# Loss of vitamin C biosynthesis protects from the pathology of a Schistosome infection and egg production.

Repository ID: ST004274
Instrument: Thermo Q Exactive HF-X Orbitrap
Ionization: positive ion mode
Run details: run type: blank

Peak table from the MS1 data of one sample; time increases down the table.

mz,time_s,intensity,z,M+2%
225.184,66,1.5e6,-,-
253.143,66,1.4e6,-,-
281.101,66,1.4e6,-,-
205.122,66,1.3e6,-,-
311.293,66,1.2e6,-,-
163.148,66,1.2e6,-,-
528.409,66,1.2e6,-,-
207.101,66,1.1e6,-,-
92.057,66,9.1e5,-,-
304.211,67,1.4e6,-,-
341.268,67,1.3e6,-,-
265.216,67,1.2e6,-,-
279.194,67,1.2e6,-,-
265.179,67,1.1e6,-,-
107.559,67,1.1e6,-,-
708.489,67,1.1e6,-,-
461.286,67,1.0e6,-,-
219.101,67,1.0e6,-,-
86.060,67,9.1e5,-,-
364.232,67,9.0e5,-,-
211.096,67,9.0e5,-,-
177.163,67,8.5e5,-,-
399.250,67,8.3e5,-,-
325.200,68,1.4e6,-,-
444.331,68,1.2e6,-,-
488.356,68,1.2e6,-,-
398.240,68,1.2e6,-,-
207.137,68,1.1e6,-,-
469.326,68,1.1e6,-,-
270.169,68,1.1e6,-,-
415.174,68,1.1e6,-,-
679.476,68,1.1e6,-,-
272.221,68,1.1e6,-,-
463.249,68,1.0e6,-,-
157.122,68,1.0e6,-,-
242.138,68,9.1e5,-,-
77.862,68,8.0e5,-,-
219.137,69,1.4e6,-,-
198.185,69,1.4e6,-,-
122.068,69,1.3e6,-,-
145.122,69,1.3e6,-,-
267.158,69,1.3e6,-,-
336.201,69,1.3e6,-,-
474.280,69,1.2e6,-,-
352.356,69,1.2e6,-,-
397.234,69,1.1e6,-,-
221.153,69,1.1e6,-,-
256.154,69,1.0e6,-,-
159.117,69,1.0e6,-,-
420.237,69,9.6e5,-,-
320.221,69,8.2e5,-,-
286.164,69,7.9e5,-,-
72.081,69,7.9e5,-,-
77.816,69,7.3e5,-,-
147.065,69,7.1e5,-,-
300.470,70,1.4e6,-,-
251.200,70,1.4e6,-,-
371.197,70,1.3e6,-,-
282.278,70,1.3e6,-,-
314.195,70,1.3e6,-,-
157.085,70,1.3e6,-,-
114.066,70,1.2e6,-,-
87.044,70,1.1e6,-,-
229.143,70,1.1e6,-,-
311.184,70,1.1e6,-,-
334.185,70,1.0e6,-,-
232.154,70,7.9e5,-,-
213.111,70,7.7e5,-,-
251.185,72,1.5e6,-,-
171.101,72,1.5e6,-,-
85.028,72,1.4e6,-,-
156.101,72,1.4e6,-,-
375.220,72,1.4e6,-,-
244.117,72,1.3e6,-,-
159.080,72,1.2e6,-,-
271.153,72,1.2e6,-,-
77.873,72,7.1e5,-,-
274.083,73,1.4e6,-,-
235.169,73,1.4e6,-,-
213.098,73,1.3e6,-,-
317.323,73,1.3e6,-,-
122.081,73,1.3e6,-,-
225.112,73,1.1e6,-,-
130.086,73,1.1e6,-,-
239.127,73,1.1e6,-,-
79.990,73,1.1e6,-,-
436.195,73,8.4e5,-,-
168.101,74,1.3e6,-,-
313.162,74,1.3e6,-,-
329.157,74,1.2e6,-,-
90.091,74,1.1e6,-,-
166.046,74,1.1e6,-,-
98.984,74,1.1e6,-,-
377.235,74,1.1e6,-,-
283.153,74,8.7e5,-,-
166.125,74,8.0e5,-,-
371.100,74,7.2e5,-,-
646.399,75,1.5e6,-,-
172.096,75,1.1e6,-,-
608.383,75,1.1e6,-,-
